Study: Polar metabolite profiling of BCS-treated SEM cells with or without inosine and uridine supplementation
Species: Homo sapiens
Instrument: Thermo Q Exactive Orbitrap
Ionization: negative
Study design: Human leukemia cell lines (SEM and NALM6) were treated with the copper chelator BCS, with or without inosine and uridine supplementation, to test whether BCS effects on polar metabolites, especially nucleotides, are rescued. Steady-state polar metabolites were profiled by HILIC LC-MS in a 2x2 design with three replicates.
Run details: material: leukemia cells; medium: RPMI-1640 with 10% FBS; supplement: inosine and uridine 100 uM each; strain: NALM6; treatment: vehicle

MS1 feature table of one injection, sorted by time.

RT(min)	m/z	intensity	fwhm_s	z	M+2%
10.05	511.074	2.1e5	28	-	-
10.05	229.987	1.5e5	32	-	-
10.05	195.031	1.3e5	8	-	-
10.07	135.038	1.5e6	22	-	-
10.07	278.056	4.2e5	21	-	-
10.07	306.051	4.1e5	14	-	-
10.07	477.068	3.6e5	15	-	-
10.07	207.028	3.5e5	17	-	-
10.07	101.005	2.9e5	31	-	-
10.07	713.505	2.6e5	21	-	-
10.07	290.007	2.2e5	28	-	-
10.07	218.024	1.5e5	7	-	-
10.09	157.013	1.0e6	23	-	-
10.09	112.989	8.4e5	8	-	-
10.09	105.758	5.4e5	35	-	-
10.09	439.984	3.4e5	15	-	-
10.09	157.124	2.9e5	20	-	-
10.09	101.003	2.3e5	27	-	-
10.10	422.998	1.1e6	35	-	-
10.10	217.036	9.0e5	15	-	-
10.10	261.025	5.2e5	17	-	-
10.10	423.246	2.4e5	8	-	-
10.10	86.025	2.2e5	16	-	-
10.12	71.014	6.8e5	10	-	-
10.12	311.062	4.5e5	16	-	-
10.12	89.006	3.3e5	10	-	-
10.12	199.992	2.9e5	17	-	-
10.12	74.001	2.0e5	9	-	-
10.14	134.991	1.4e6	19	-	-
10.14	534.969	1.4e6	13	-	-
10.14	72.993	1.2e6	9	-	-
10.14	207.025	8.4e5	19	-	-
10.14	135.041	5.8e5	23	-	-
10.14	424.055	5.8e5	34	-	-
10.14	78.959	4.5e5	16	-	-
10.14	437.005	3.1e5	19	-	-
10.14	206.933	2.5e5	16	-	-
10.14	172.987	2.3e5	6	-	-
10.14	81.777	1.1e5	13	-	-
10.16	279.052	1.2e6	51	-	-
